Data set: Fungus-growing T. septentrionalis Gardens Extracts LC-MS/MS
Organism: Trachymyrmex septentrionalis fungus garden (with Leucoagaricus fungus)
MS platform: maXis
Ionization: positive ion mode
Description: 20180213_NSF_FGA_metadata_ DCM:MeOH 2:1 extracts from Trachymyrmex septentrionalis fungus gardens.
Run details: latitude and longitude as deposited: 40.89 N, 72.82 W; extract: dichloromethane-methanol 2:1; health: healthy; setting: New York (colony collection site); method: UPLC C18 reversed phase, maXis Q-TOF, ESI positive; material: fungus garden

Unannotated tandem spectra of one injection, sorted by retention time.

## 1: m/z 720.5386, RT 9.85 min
BEGIN PEAKS
123.0911 ... 112
141.1002 ... 104
194.9989 ... 113
230.1009 ... 117
252.1558 ... 128
322.1568 ... 115
364.3513 ... 130
392.2811 ... 132
436.2608 ... 123
452.3079 ... 324
496.2906 ... 337
497.3050 ... 103
511.2661 ... 138
548.3879 ... 181
564.4348 ... 150
565.4205 ... 266
607.3949 ... 117
608.4149 ... 366
660.5533 ... 125
717.5701 ... 116
718.5668 ... 120
720.5407 ... 999
END PEAKS

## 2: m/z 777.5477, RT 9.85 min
BEGIN PEAKS
200.9986 ... 80
221.0754 ... 115
225.2218 ... 85
229.0793 ... 94
251.1368 ... 73
265.0697 ... 204
267.0538 ... 114
267.0879 ... 281
279.1127 ... 74
285.0959 ... 85
315.9566 ... 86
341.1588 ... 84
355.1006 ... 103
391.2880 ... 71
394.2118 ... 74
590.5159 ... 85
605.4056 ... 116
613.4802 ... 77
666.4187 ... 93
718.5327 ... 132
775.5326 ... 564
777.5470 ... 999
END PEAKS

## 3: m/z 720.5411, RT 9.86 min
BEGIN PEAKS
150.0617 ... 48
234.1499 ... 54
261.1296 ... 66
278.1425 ... 179
324.1444 ... 151
392.2796 ... 89
436.2676 ... 160
437.3221 ... 50
439.3106 ... 56
452.3014 ... 102
454.2818 ... 62
496.2927 ... 218
497.2885 ... 69
498.2885 ... 77
548.3903 ... 205
564.4359 ... 83
608.4138 ... 485
609.4084 ... 214
623.3798 ... 48
717.4425 ... 64
718.5338 ... 80
720.5430 ... 999
END PEAKS

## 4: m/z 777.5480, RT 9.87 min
BEGIN PEAKS
133.0630 ... 255
141.0537 ... 283
147.0472 ... 242
184.0665 ... 263
193.0883 ... 304
221.0913 ... 239
249.0745 ... 948
250.0775 ... 245
265.0742 ... 263
267.0815 ... 783
268.0913 ... 337
285.0982 ... 535
362.1695 ... 270
391.2624 ... 523
521.3847 ... 278
607.4830 ... 263
636.4822 ... 237
663.3998 ... 564
665.4124 ... 378
719.5283 ... 260
775.5275 ... 999
775.6055 ... 507
END PEAKS

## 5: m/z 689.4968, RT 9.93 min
BEGIN PEAKS
123.1142 ... 59
150.1358 ... 52
219.1790 ... 46
297.1292 ... 48
353.1207 ... 42
388.2319 ... 43
395.1060 ... 43
435.2977 ... 49
454.4158 ... 46
465.2371 ... 48
473.4237 ... 51
521.3214 ... 46
542.0157 ... 53
575.4866 ... 52
577.2702 ... 83
577.3741 ... 221
578.3292 ... 47
578.3837 ... 194
610.8856 ... 45
620.6199 ... 52
686.4711 ... 98
689.4964 ... 999
END PEAKS

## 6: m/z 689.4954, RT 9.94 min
BEGIN PEAKS
109.1023 ... 61
115.9616 ... 56
240.0646 ... 67
253.1047 ... 58
254.2904 ... 47
309.0916 ... 47
349.2372 ... 53
353.1209 ... 49
427.0648 ... 57
432.3021 ... 56
453.0320 ... 52
465.2468 ... 219
518.3745 ... 54
521.3293 ... 71
577.3736 ... 492
578.3873 ... 128
579.3983 ... 47
609.4341 ... 50
619.5499 ... 52
646.5103 ... 51
686.8201 ... 47
689.4962 ... 999
END PEAKS

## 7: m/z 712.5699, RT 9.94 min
BEGIN PEAKS
107.0811 ... 158
125.0981 ... 149
137.1015 ... 129
149.0632 ... 145
162.0157 ... 160
187.1454 ... 141
239.0530 ... 999
247.2009 ... 237
257.0596 ... 203
317.1732 ... 203
342.2155 ... 213
406.3218 ... 135
452.2638 ... 139
471.0218 ... 150
537.5070 ... 143
574.4205 ... 135
596.4663 ... 147
622.0198 ... 149
639.4830 ... 166
684.5013 ... 170
710.3845 ... 281
710.4933 ... 186
END PEAKS

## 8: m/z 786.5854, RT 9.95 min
BEGIN PEAKS
96.0823 ... 53
111.0811 ... 63
195.0055 ... 57
242.1882 ... 47
263.2551 ... 58
271.0730 ... 45
280.0877 ... 51
375.2871 ... 48
424.3705 ... 43
506.2825 ... 70
548.3884 ... 51
556.8854 ... 46
562.3466 ... 71
563.2113 ... 48
593.7437 ... 60
670.9342 ... 46
674.4614 ... 199
675.4670 ... 87
747.5424 ... 47
784.5604 ... 136
784.6276 ... 64
786.5866 ... 999
END PEAKS

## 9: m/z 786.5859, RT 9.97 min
BEGIN PEAKS
165.1620 ... 29
260.1312 ... 27
279.2489 ... 41
299.2606 ... 21
319.2137 ... 33
333.1689 ... 27
348.1752 ... 23
358.2292 ... 22
371.2125 ... 24
489.3809 ... 22
505.2758 ... 24
562.3263 ... 39
580.4548 ... 27
613.5045 ... 30
672.4327 ... 34
674.4521 ... 110
675.4085 ... 27
675.4618 ... 63
678.4432 ... 30
784.5629 ... 128
784.6230 ... 30
786.5821 ... 999
END PEAKS

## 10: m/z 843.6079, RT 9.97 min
BEGIN PEAKS
109.1027 ... 58
178.1156 ... 82
207.1351 ... 65
305.1521 ... 118
373.2043 ... 51
467.7927 ... 64
493.3683 ... 63
512.3223 ... 50
530.3557 ... 54
563.2242 ... 56
575.4933 ... 51
619.2901 ... 63
666.5927 ... 52
691.5544 ... 57
761.6039 ... 69
783.5789 ... 152
784.5841 ... 176
839.6302 ... 175
839.6734 ... 97
840.6481 ... 116
841.6450 ... 59
843.5995 ... 999
END PEAKS

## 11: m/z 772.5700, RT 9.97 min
BEGIN PEAKS
166.0944 ... 102
170.0483 ... 108
184.0720 ... 222
194.1311 ... 92
196.1027 ... 90
211.0914 ... 114
222.1555 ... 174
239.0971 ... 100
249.1519 ... 138
335.2182 ... 717
378.2871 ... 127
386.1873 ... 106
391.2759 ... 430
392.2804 ... 215
508.5416 ... 104
519.3565 ... 311
531.3671 ... 110
556.4357 ... 94
561.2070 ... 99
575.4266 ... 198
770.5502 ... 186
772.5691 ... 999
END PEAKS

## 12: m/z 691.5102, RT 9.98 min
BEGIN PEAKS
146.9473 ... 23
197.0818 ... 26
241.1904 ... 24
261.1344 ... 21
267.1596 ... 19
310.0156 ... 28
423.1262 ... 22
465.2550 ... 38
466.2465 ... 29
467.2725 ... 55
577.3790 ... 147
578.3765 ... 67
579.3803 ... 155
580.3864 ... 56
581.3857 ... 53
591.4990 ... 20
633.4260 ... 20
634.4238 ... 39
645.6049 ... 19
648.3559 ... 21
689.4916 ... 467
691.5117 ... 999
END PEAKS

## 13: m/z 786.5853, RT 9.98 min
BEGIN PEAKS
195.0022 ... 27
262.2552 ... 20
298.1798 ... 22
299.0961 ... 19
315.1649 ... 24
326.2701 ... 19
373.0965 ... 26
501.3926 ... 21
512.1932 ... 25
543.3213 ... 21
560.3238 ... 20
562.3312 ... 42
565.3768 ... 21
575.4216 ... 22
586.5565 ... 22
659.4996 ... 27
672.4498 ... 62
674.4651 ... 161
675.4628 ... 46
782.6692 ... 33
784.5577 ... 167
786.5831 ... 999
END PEAKS

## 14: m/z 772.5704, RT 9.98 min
BEGIN PEAKS
108.1008 ... 77
136.1201 ... 93
166.0952 ... 132
169.1222 ... 78
175.9841 ... 85
184.0657 ... 105
222.1564 ... 113
249.0701 ... 95
256.0626 ... 90
263.2022 ... 95
286.0903 ... 91
335.2187 ... 577
371.3333 ... 85
378.2741 ... 152
391.2814 ... 253
449.3918 ... 80
511.3537 ... 101
519.3582 ... 82
520.3809 ... 92
574.8817 ... 99
728.1760 ... 105
772.5643 ... 999
END PEAKS

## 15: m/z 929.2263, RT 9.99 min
BEGIN PEAKS
147.0829 ... 123
167.0525 ... 153
206.1547 ... 103
218.9407 ... 97
223.0639 ... 106
224.0664 ... 142
320.2583 ... 99
342.0211 ... 112
343.0126 ... 155
355.0667 ... 537
356.0714 ... 488
357.0706 ... 530
359.0233 ... 136
360.0295 ... 120
371.1010 ... 167
373.0929 ... 209
376.0922 ... 101
431.0698 ... 149
445.1171 ... 121
503.0980 ... 132
817.9029 ... 98
929.2222 ... 999
END PEAKS

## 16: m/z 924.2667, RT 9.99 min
BEGIN PEAKS
118.0933 ... 87
207.0348 ... 90
221.0788 ... 79
223.0636 ... 192
225.0423 ... 118
281.0479 ... 205
299.0630 ... 221
301.0499 ... 67
341.0128 ... 99
355.0674 ... 999
356.0736 ... 401
357.0683 ... 71
359.0507 ... 80
360.0276 ... 186
371.1026 ... 350
372.1020 ... 260
373.0888 ... 84
417.0270 ... 68
429.0886 ... 184
431.0983 ... 99
445.1127 ... 67
640.4376 ... 66
END PEAKS

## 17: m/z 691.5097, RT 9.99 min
BEGIN PEAKS
97.1041 ... 10
157.1194 ... 9
177.1270 ... 9
263.2391 ... 9
350.3347 ... 16
355.1378 ... 10
391.2505 ... 11
421.2531 ... 13
449.2518 ... 13
466.2529 ... 14
467.2557 ... 86
549.9922 ... 12
575.5145 ... 10
577.3689 ... 55
578.3779 ... 14
579.3867 ... 255
580.3859 ... 56
581.4769 ... 10
622.9145 ... 11
689.5001 ... 171
689.6610 ... 10
691.5098 ... 999
END PEAKS

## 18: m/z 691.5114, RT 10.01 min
BEGIN PEAKS
101.0684 ... 17
151.0372 ... 14
191.1045 ... 15
200.9980 ... 14
284.1071 ... 15
397.3843 ... 15
421.2923 ... 13
449.2448 ... 17
465.2374 ... 56
466.2455 ... 17
467.2642 ... 54
467.8588 ... 14
505.3092 ... 20
521.3022 ... 13
577.3215 ... 15
577.3674 ... 89
578.3759 ... 54
579.3859 ... 199
580.3921 ... 102
635.4398 ... 13
689.4935 ... 302
691.5098 ... 999
END PEAKS

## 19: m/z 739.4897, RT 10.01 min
BEGIN PEAKS
118.0836 ... 30
172.0379 ... 28
175.1266 ... 41
199.0811 ... 37
211.0770 ... 27
249.0957 ... 27
254.0463 ... 28
266.1714 ... 44
391.2749 ... 31
392.2677 ... 45
409.2648 ... 37
410.2657 ... 33
522.3970 ... 41
588.5718 ... 34
624.5270 ... 27
681.2673 ... 27
694.5708 ... 38
736.5939 ... 33
736.6552 ... 48
737.6325 ... 70
737.7454 ... 30
739.4916 ... 999
END PEAKS

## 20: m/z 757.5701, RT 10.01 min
BEGIN PEAKS
170.1281 ... 50
187.1529 ... 44
217.2044 ... 51
237.2199 ... 45
253.2002 ... 43
403.2690 ... 49
404.2550 ... 46
431.1568 ... 43
432.2399 ... 81
462.3298 ... 43
515.3844 ... 167
516.3386 ... 48
535.3336 ... 55
561.4120 ... 59
613.4722 ... 51
645.4467 ... 144
645.5180 ... 46
646.4440 ... 56
647.4113 ... 51
690.5761 ... 49
691.5070 ... 92
757.5668 ... 999
END PEAKS

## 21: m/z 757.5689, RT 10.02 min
BEGIN PEAKS
117.0711 ... 41
135.1128 ... 37
195.0710 ... 29
246.0731 ... 29
318.1154 ... 30
319.1273 ... 29
363.1690 ... 37
371.3038 ... 30
412.3659 ... 31
431.2493 ... 46
432.2423 ... 66
515.3870 ... 195
516.3835 ... 105
544.3952 ... 30
561.3909 ... 48
615.3524 ... 32
645.4503 ... 198
646.4475 ... 114
648.4622 ... 52
691.5242 ... 50
754.5497 ... 34
757.5708 ... 999
END PEAKS

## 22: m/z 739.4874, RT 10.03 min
BEGIN PEAKS
123.1181 ... 95
197.0802 ... 125
230.1187 ... 103
234.1449 ... 101
319.2169 ... 115
347.1620 ... 115
349.1254 ... 90
363.2636 ... 157
391.2625 ... 131
392.2600 ... 78
409.3036 ... 112
419.2924 ... 78
438.2560 ... 102
461.3101 ... 87
521.3983 ... 106
539.0536 ... 108
600.3828 ... 97
735.4387 ... 99
736.6141 ... 134
737.3474 ... 82
737.6078 ... 131
739.4842 ... 999
END PEAKS

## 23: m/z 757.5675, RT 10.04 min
BEGIN PEAKS
117.9586 ... 26
177.0899 ... 25
277.2344 ... 25
306.2081 ... 35
324.2552 ... 25
377.3210 ... 29
431.2433 ... 75
432.2283 ... 54
432.2609 ... 30
447.3515 ... 31
473.3404 ... 29
515.3786 ... 123
516.3878 ... 38
533.3265 ... 33
543.3693 ... 52
544.3432 ... 39
574.8846 ... 26
645.4422 ... 123
646.4583 ... 79
653.0108 ... 25
715.4062 ... 31
757.5683 ... 999
END PEAKS

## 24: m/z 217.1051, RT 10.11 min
BEGIN PEAKS
111.9117 ... 235
130.9471 ... 105
133.9276 ... 115
135.9271 ... 165
151.9351 ... 264
170.0953 ... 195
175.1259 ... 147
176.1314 ... 136
187.1221 ... 134
201.1331 ... 147
217.1066 ... 999
END PEAKS

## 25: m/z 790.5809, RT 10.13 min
BEGIN PEAKS
111.1119 ... 86
117.9568 ... 86
119.9592 ... 97
133.1025 ... 82
172.0126 ... 89
249.2185 ... 80
257.0838 ... 85
278.9923 ... 86
313.1348 ... 85
327.1431 ... 84
351.2136 ... 77
423.3591 ... 87
429.2944 ... 86
449.2585 ... 82
675.4702 ... 78
678.4476 ... 183
691.3743 ... 82
785.5611 ... 78
786.5491 ... 215
787.5767 ... 159
788.5823 ... 110
790.5778 ... 999
END PEAKS

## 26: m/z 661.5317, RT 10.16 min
BEGIN PEAKS
221.1119 ... 132
243.2202 ... 83
249.1278 ... 118
274.0424 ... 168
319.2346 ... 118
321.1719 ... 98
337.2809 ... 88
352.4286 ... 113
362.3443 ... 85
364.3588 ... 189
375.2582 ... 107
376.2413 ... 94
377.2715 ... 107
383.2585 ... 106
488.3652 ... 80
493.3954 ... 84
530.3780 ... 87
532.9901 ... 84
613.5646 ... 85
659.3854 ... 76
659.5204 ... 999
661.5242 ... 418
END PEAKS

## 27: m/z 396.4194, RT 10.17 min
BEGIN PEAKS
95.0844 ... 43
102.0897 ... 52
103.0840 ... 67
105.0692 ... 76
158.9901 ... 79
159.1185 ... 113
161.1288 ... 86
173.1320 ... 39
199.0941 ... 51
202.1562 ... 37
203.0205 ... 45
215.1749 ... 40
297.1193 ... 27
298.3066 ... 51
300.2677 ... 57
310.3519 ... 43
339.2347 ... 23
341.3174 ... 44
367.1181 ... 40
394.2780 ... 32
396.4214 ... 999
END PEAKS

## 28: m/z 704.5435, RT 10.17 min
BEGIN PEAKS
161.0717 ... 98
188.1106 ... 108
190.1228 ... 255
245.1146 ... 121
279.1913 ... 123
286.1437 ... 794
287.1399 ... 168
304.1526 ... 521
304.3405 ... 112
307.1700 ... 114
322.1645 ... 945
323.1709 ... 178
332.1487 ... 219
350.1582 ... 295
416.2847 ... 110
434.2908 ... 999
462.2842 ... 434
463.2896 ... 160
546.4111 ... 115
547.4237 ... 97
575.4085 ... 191
704.5400 ... 596
END PEAKS

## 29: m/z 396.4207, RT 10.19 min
BEGIN PEAKS
96.0880 ... 108
97.1044 ... 66
102.0926 ... 60
152.9969 ... 67
169.1013 ... 78
170.9941 ... 64
183.1409 ... 64
189.0102 ... 73
221.9851 ... 46
243.1115 ... 67
282.7747 ... 51
351.9330 ... 68
394.3462 ... 56
396.4221 ... 999
END PEAKS

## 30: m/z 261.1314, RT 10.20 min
BEGIN PEAKS
117.9706 ... 78
132.9736 ... 87
150.0996 ... 127
156.0777 ... 128
161.0638 ... 103
171.9096 ... 42
172.9734 ... 117
184.1018 ... 84
190.8742 ... 49
197.0223 ... 47
212.8745 ... 65
219.0774 ... 103
235.8941 ... 56
261.1315 ... 999
END PEAKS

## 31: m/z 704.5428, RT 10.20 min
BEGIN PEAKS
167.0956 ... 111
190.1218 ... 403
245.1189 ... 306
263.1264 ... 138
276.1631 ... 151
286.1421 ... 769
304.1553 ... 581
322.1648 ... 999
323.1701 ... 209
350.1627 ... 580
351.1706 ... 160
356.0684 ... 122
434.2879 ... 441
435.2962 ... 143
462.2790 ... 365
463.2858 ... 149
546.4080 ... 147
591.3856 ... 179
592.4130 ... 208
593.4208 ... 169
701.5358 ... 116
704.5335 ... 764
END PEAKS

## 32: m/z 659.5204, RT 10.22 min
BEGIN PEAKS
95.0859 ... 67
212.0308 ... 118
319.0873 ... 154
319.1843 ... 152
319.2234 ... 263
320.2372 ... 135
375.2497 ... 253
389.3271 ... 120
400.3108 ... 93
404.2672 ... 100
426.9187 ... 76
488.0232 ... 135
529.9661 ... 83
530.3848 ... 91
538.4882 ... 118
547.3813 ... 111
625.4972 ... 105
627.4694 ... 101
656.5896 ... 118
657.1962 ... 89
657.5443 ... 115
659.5176 ... 999
END PEAKS

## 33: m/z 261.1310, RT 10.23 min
BEGIN PEAKS
158.0924 ... 66
158.1119 ... 102
190.1254 ... 131
200.9985 ... 102
201.8043 ... 38
217.1234 ... 100
233.9052 ... 87
261.1314 ... 999
END PEAKS

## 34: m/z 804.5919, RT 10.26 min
BEGIN PEAKS
149.0916 ... 124
176.9964 ... 117
184.0658 ... 152
207.0959 ... 113
295.1665 ... 169
323.9979 ... 120
463.2507 ... 133
477.3543 ... 119
521.2926 ... 131
551.2689 ... 117
579.5276 ... 164
672.0205 ... 133
673.4481 ... 134
692.4658 ... 143
693.4670 ... 220
711.8024 ... 159
718.4606 ... 148
757.0394 ... 120
788.6110 ... 115
801.6077 ... 129
802.8990 ... 173
804.5942 ... 999
END PEAKS

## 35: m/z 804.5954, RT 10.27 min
BEGIN PEAKS
184.0753 ... 91
245.1201 ... 138
262.2506 ... 118
263.0719 ... 101
271.1638 ... 90
301.2145 ... 71
343.2248 ... 69
483.1595 ... 83
503.3117 ... 97
521.3120 ... 91
605.4213 ... 101
633.5076 ... 149
648.2958 ... 92
672.5235 ... 82
686.9938 ... 128
692.4663 ... 157
694.1188 ... 71
739.3086 ... 99
745.5637 ... 75
783.7464 ... 106
802.6205 ... 153
804.5947 ... 999
END PEAKS

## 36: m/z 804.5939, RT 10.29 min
BEGIN PEAKS
177.0508 ... 128
187.0737 ... 142
218.1091 ... 183
263.0896 ... 222
284.1031 ... 126
284.2307 ... 145
362.1787 ... 145
395.1977 ... 136
555.5031 ... 130
581.3503 ... 144
616.4838 ... 134
618.5052 ... 150
621.9724 ... 147
641.9282 ... 159
647.5092 ... 144
648.4855 ... 187
691.4396 ... 130
691.5264 ... 236
693.5217 ... 130
699.4564 ... 179
721.9885 ... 128
804.5970 ... 999
END PEAKS

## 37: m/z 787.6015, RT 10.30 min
BEGIN PEAKS
109.0754 ... 91
124.0926 ... 105
173.0837 ... 73
195.0032 ... 63
211.0856 ... 55
246.2363 ... 69
330.1557 ... 55
337.1740 ... 105
383.2183 ... 62
411.3605 ... 58
430.9826 ... 68
489.3536 ... 72
504.2672 ... 77
531.3433 ... 59
587.1876 ... 68
607.3934 ... 73
768.0143 ... 91
783.0956 ... 64
785.4915 ... 78
785.5705 ... 84
785.9826 ... 86
787.6006 ... 999
END PEAKS

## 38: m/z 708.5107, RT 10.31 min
BEGIN PEAKS
383.1362 ... 39
439.2017 ... 164
440.2016 ... 51
441.2126 ... 26
495.2162 ... 42
495.2662 ... 999
496.2692 ... 357
497.2657 ... 62
551.3274 ... 839
552.3297 ... 410
553.3416 ... 79
602.0176 ... 24
607.3060 ... 28
607.3925 ... 891
608.3922 ... 333
609.3926 ... 121
610.3921 ... 36
663.4506 ... 765
664.4553 ... 255
665.4579 ... 54
668.4401 ... 27
706.5850 ... 31
END PEAKS

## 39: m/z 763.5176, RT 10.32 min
BEGIN PEAKS
98.0722 ... 149
99.1007 ... 144
100.0714 ... 158
101.0708 ... 999
102.0756 ... 133
102.1203 ... 119
236.1463 ... 102
267.1301 ... 105
285.0266 ... 120
351.2038 ... 112
385.3260 ... 100
485.2444 ... 118
495.2621 ... 118
499.3785 ... 101
500.3889 ... 101
509.3372 ... 118
553.2271 ... 113
599.5140 ... 98
603.6085 ... 102
666.3240 ... 112
759.5888 ... 102
761.5993 ... 127
END PEAKS

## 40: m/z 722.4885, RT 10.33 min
BEGIN PEAKS
439.2048 ... 29
495.2647 ... 192
496.2666 ... 58
551.3280 ... 213
552.3334 ... 54
607.3882 ... 175
608.3987 ... 54
663.4548 ... 61
664.4579 ... 43
685.4347 ... 999
686.4396 ... 49
END PEAKS

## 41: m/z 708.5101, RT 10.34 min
BEGIN PEAKS
383.1411 ... 23
439.2030 ... 226
440.2036 ... 56
495.2654 ... 999
496.2695 ... 309
497.2725 ... 70
551.3284 ... 907
552.3315 ... 312
553.3336 ... 73
607.3902 ... 553
608.3941 ... 246
609.3965 ... 38
663.4543 ... 373
664.4573 ... 188
665.4572 ... 45
END PEAKS

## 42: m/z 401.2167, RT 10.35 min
BEGIN PEAKS
116.9731 ... 89
117.9604 ... 113
131.9765 ... 179
147.1181 ... 163
230.0616 ... 126
246.0883 ... 216
248.0742 ... 154
264.1177 ... 101
278.9737 ... 116
326.1530 ... 143
339.9757 ... 169
344.6616 ... 149
349.9967 ... 103
352.6770 ... 999
353.1784 ... 420
353.6789 ... 694
353.9597 ... 81
354.1119 ... 82
354.1869 ... 396
354.6954 ... 164
399.2474 ... 106
401.2227 ... 91
END PEAKS

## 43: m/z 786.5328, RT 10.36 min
BEGIN PEAKS
122.0943 ... 123
123.0929 ... 213
123.1258 ... 42
124.0869 ... 999
125.0848 ... 350
125.1147 ... 37
127.0862 ... 60
128.1058 ... 40
439.1978 ... 50
439.2382 ... 39
440.1950 ... 36
495.2669 ... 461
496.1939 ... 35
496.2672 ... 89
497.2684 ... 120
551.3289 ... 613
552.3367 ... 160
553.3350 ... 45
607.3923 ... 469
608.3994 ... 80
663.4602 ... 227
664.4524 ... 80
END PEAKS

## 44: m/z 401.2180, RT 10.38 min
BEGIN PEAKS
116.9723 ... 176
117.9602 ... 641
136.9573 ... 193
141.0638 ... 158
147.1115 ... 303
246.0911 ... 280
264.1105 ... 218
274.1053 ... 162
288.9681 ... 178
307.9869 ... 178
309.9709 ... 147
317.1458 ... 257
325.1508 ... 220
352.6784 ... 999
352.8293 ... 197
353.1798 ... 158
353.6874 ... 259
354.1779 ... 274
355.2082 ... 160
359.0096 ... 158
373.1864 ... 168
388.0475 ... 160
END PEAKS

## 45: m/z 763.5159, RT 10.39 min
BEGIN PEAKS
98.0563 ... 89
101.0722 ... 999
102.0659 ... 99
121.9530 ... 112
179.1388 ... 103
233.1206 ... 86
307.1139 ... 81
335.2218 ... 76
337.2253 ... 82
473.1341 ... 68
496.2711 ... 65
499.3917 ... 96
551.3243 ... 78
603.5114 ... 76
661.4464 ... 66
665.3097 ... 82
725.3533 ... 71
740.0095 ... 86
745.2966 ... 76
758.6570 ... 68
761.3720 ... 67
761.6158 ... 178
END PEAKS

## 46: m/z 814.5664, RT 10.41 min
BEGIN PEAKS
150.1061 ... 253
151.0975 ... 178
153.1471 ... 204
173.1597 ... 111
213.0381 ... 180
263.1572 ... 198
287.1476 ... 144
397.3716 ... 129
531.2465 ... 162
560.2595 ... 133
620.4277 ... 113
637.5010 ... 142
644.5055 ... 115
645.4337 ... 127
729.9404 ... 178
810.6059 ... 131
811.4554 ... 140
811.5923 ... 493
811.7089 ... 115
812.6144 ... 258
812.7475 ... 113
814.5686 ... 999
END PEAKS

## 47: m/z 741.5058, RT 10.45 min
BEGIN PEAKS
109.0710 ... 69
121.0656 ... 81
125.0560 ... 60
243.0986 ... 71
360.2195 ... 45
377.3260 ... 65
401.1476 ... 58
484.9919 ... 45
614.4353 ... 41
619.3835 ... 58
644.4922 ... 62
660.9571 ... 46
675.5484 ... 49
681.0173 ... 53
685.4286 ... 117
697.5800 ... 52
698.6514 ... 79
699.0974 ... 45
737.5179 ... 57
739.3102 ... 45
739.6376 ... 45
741.5065 ... 999
END PEAKS

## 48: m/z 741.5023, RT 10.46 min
BEGIN PEAKS
149.1339 ... 68
192.1135 ... 59
192.9857 ... 79
230.9305 ... 46
287.1288 ... 39
291.1223 ... 52
325.1674 ... 49
365.2347 ... 59
475.3888 ... 65
500.3995 ... 48
525.0031 ... 39
543.4067 ... 48
612.4838 ... 49
655.4589 ... 75
729.1777 ... 38
737.4473 ... 56
737.6227 ... 45
738.5969 ... 59
739.1708 ... 70
739.3323 ... 51
739.5200 ... 49
741.5068 ... 999
END PEAKS

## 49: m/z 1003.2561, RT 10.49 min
BEGIN PEAKS
149.0453 ... 230
240.0927 ... 508
283.0575 ... 243
285.0563 ... 460
299.0624 ... 270
301.0539 ... 261
355.0762 ... 265
356.0637 ... 305
357.0666 ... 623
359.0235 ... 477
373.0879 ... 641
374.1102 ... 292
429.0324 ... 256
429.0940 ... 398
430.1065 ... 521
431.0822 ... 407
432.0873 ... 265
554.0089 ... 239
704.9747 ... 389
920.0580 ... 305
1000.6935 ... 265
1003.2527 ... 999
END PEAKS

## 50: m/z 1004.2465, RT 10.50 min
BEGIN PEAKS
119.0902 ... 110
207.0388 ... 98
221.0945 ... 94
223.0719 ... 95
281.0505 ... 180
285.0140 ... 102
292.2392 ... 153
302.0553 ... 100
329.1654 ... 98
343.0156 ... 198
355.0761 ... 149
356.0755 ... 108
357.0612 ... 106
358.0621 ... 146
372.1180 ... 97
373.0946 ... 113
396.8459 ... 94
429.0944 ... 236
623.1273 ... 132
769.0190 ... 94
903.5981 ... 86
1004.2465 ... 999
END PEAKS

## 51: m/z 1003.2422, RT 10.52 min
BEGIN PEAKS
148.0670 ... 212
149.0436 ... 447
223.0619 ... 364
281.0551 ... 449
287.0076 ... 209
299.0613 ... 276
307.1470 ... 212
355.0683 ... 914
355.2021 ... 271
356.0466 ... 325
356.0711 ... 537
357.0746 ... 449
357.1391 ... 212
360.0368 ... 268
361.0197 ... 268
373.0974 ... 240
429.0917 ... 274
431.0914 ... 207
445.1197 ... 385
448.1187 ... 274
939.3591 ... 235
1003.2443 ... 999
END PEAKS

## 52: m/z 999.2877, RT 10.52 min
BEGIN PEAKS
223.0586 ... 174
281.0467 ... 117
285.0150 ... 199
299.0610 ... 299
300.0586 ... 200
303.0315 ... 113
309.0699 ... 128
326.9850 ... 125
342.0193 ... 145
343.0162 ... 160
355.0658 ... 999
356.0718 ... 219
359.0308 ... 511
360.0411 ... 110
371.1002 ... 322
374.0962 ... 136
429.0890 ... 393
430.0927 ... 213
445.1176 ... 256
454.2199 ... 96
505.0998 ... 100
997.5135 ... 105
END PEAKS

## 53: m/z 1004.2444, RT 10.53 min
BEGIN PEAKS
124.0491 ... 165
225.0391 ... 138
239.1006 ... 171
283.0449 ... 132
343.0237 ... 145
346.9104 ... 134
355.0627 ... 288
355.8332 ... 110
356.0700 ... 156
359.0313 ... 121
372.0952 ... 143
430.0873 ... 114
444.2589 ... 151
508.0866 ... 119
590.3855 ... 180
606.9407 ... 185
766.4930 ... 143
881.8052 ... 149
903.9810 ... 110
960.9246 ... 143
1001.7531 ... 180
1004.2379 ... 999
END PEAKS

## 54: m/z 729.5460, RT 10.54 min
BEGIN PEAKS
177.1029 ... 52
177.1602 ... 58
181.0506 ... 72
319.2256 ... 70
371.3004 ... 53
373.0976 ... 94
407.1829 ... 63
433.3072 ... 250
589.5012 ... 56
663.5836 ... 60
685.4399 ... 999
686.4401 ... 951
687.4263 ... 62
687.4863 ... 136
713.5328 ... 69
726.5537 ... 67
726.8235 ... 63
727.4760 ... 69
727.5607 ... 140
727.6527 ... 61
727.9678 ... 197
729.5375 ... 131
END PEAKS

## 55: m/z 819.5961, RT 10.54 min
BEGIN PEAKS
137.0950 ... 175
262.9726 ... 92
381.2108 ... 120
507.4026 ... 127
559.5165 ... 96
577.5042 ... 91
579.0463 ... 120
635.3870 ... 91
646.4724 ... 80
651.5727 ... 92
685.4432 ... 128
685.5228 ... 96
707.2124 ... 92
707.4908 ... 84
740.0210 ... 113
749.5137 ... 101
749.6302 ... 97
778.9986 ... 79
817.3293 ... 87
817.5839 ... 305
817.6578 ... 143
819.5983 ... 999
END PEAKS

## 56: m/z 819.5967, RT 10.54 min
BEGIN PEAKS
179.1328 ... 136
188.0425 ... 102
207.0285 ... 109
221.1191 ... 105
263.1262 ... 124
359.3355 ... 84
366.9620 ... 112
422.9670 ... 83
463.2246 ... 83
594.3367 ... 134
606.4062 ... 112
612.4131 ... 106
646.4402 ... 95
679.5400 ... 118
685.4401 ... 96
707.4075 ... 160
707.4736 ... 262
800.0318 ... 85
816.4502 ... 99
817.0767 ... 118
817.5865 ... 999
819.5942 ... 871
END PEAKS

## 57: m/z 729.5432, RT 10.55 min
BEGIN PEAKS
137.0899 ... 101
195.0023 ... 64
207.0932 ... 62
377.2495 ... 57
389.2645 ... 77
421.2748 ... 55
433.3061 ... 316
585.5028 ... 60
589.5120 ... 52
625.5222 ... 54
627.0120 ... 60
659.3706 ... 56
675.4360 ... 48
685.4293 ... 999
685.5218 ... 57
686.4385 ... 801
687.4382 ... 129
705.5082 ... 70
727.4114 ... 59
727.4588 ... 82
727.5657 ... 48
727.9512 ... 77
END PEAKS

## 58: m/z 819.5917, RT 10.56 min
BEGIN PEAKS
233.0317 ... 64
254.0038 ... 57
324.1977 ... 55
341.1519 ... 52
386.3376 ... 65
467.3557 ... 64
472.3444 ... 50
520.3477 ... 59
599.3574 ... 55
615.4933 ... 66
618.9846 ... 55
673.9683 ... 65
685.4374 ... 99
685.5349 ... 71
687.7951 ... 68
705.4563 ... 109
706.4512 ... 57
707.4675 ... 185
748.5974 ... 53
816.5991 ... 66
817.5948 ... 234
819.5965 ... 999
END PEAKS

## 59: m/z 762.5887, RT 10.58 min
BEGIN PEAKS
95.0832 ... 173
205.1546 ... 140
216.1369 ... 152
288.1989 ... 119
307.2012 ... 120
336.2366 ... 187
347.2854 ... 140
367.2062 ... 171
380.1999 ... 119
382.2188 ... 124
437.2912 ... 135
438.2999 ... 129
449.3279 ... 122
492.3425 ... 124
495.3554 ... 183
606.4763 ... 262
607.4897 ... 164
650.4603 ... 173
759.4467 ... 131
760.6005 ... 232
760.7074 ... 162
762.5949 ... 999
END PEAKS

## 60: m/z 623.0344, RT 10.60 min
BEGIN PEAKS
269.9356 ... 115
331.9493 ... 112
333.9026 ... 72
333.9476 ... 92
351.9599 ... 108
352.9418 ... 98
373.9695 ... 122
393.9731 ... 239
395.9718 ... 61
413.9726 ... 119
415.9860 ... 92
416.9653 ... 82
433.9815 ... 73
455.9939 ... 214
457.9828 ... 129
475.9984 ... 143
477.9926 ... 401
540.0072 ... 999
541.0082 ... 133
558.0167 ... 310
602.0441 ... 72
623.0319 ... 787
END PEAKS
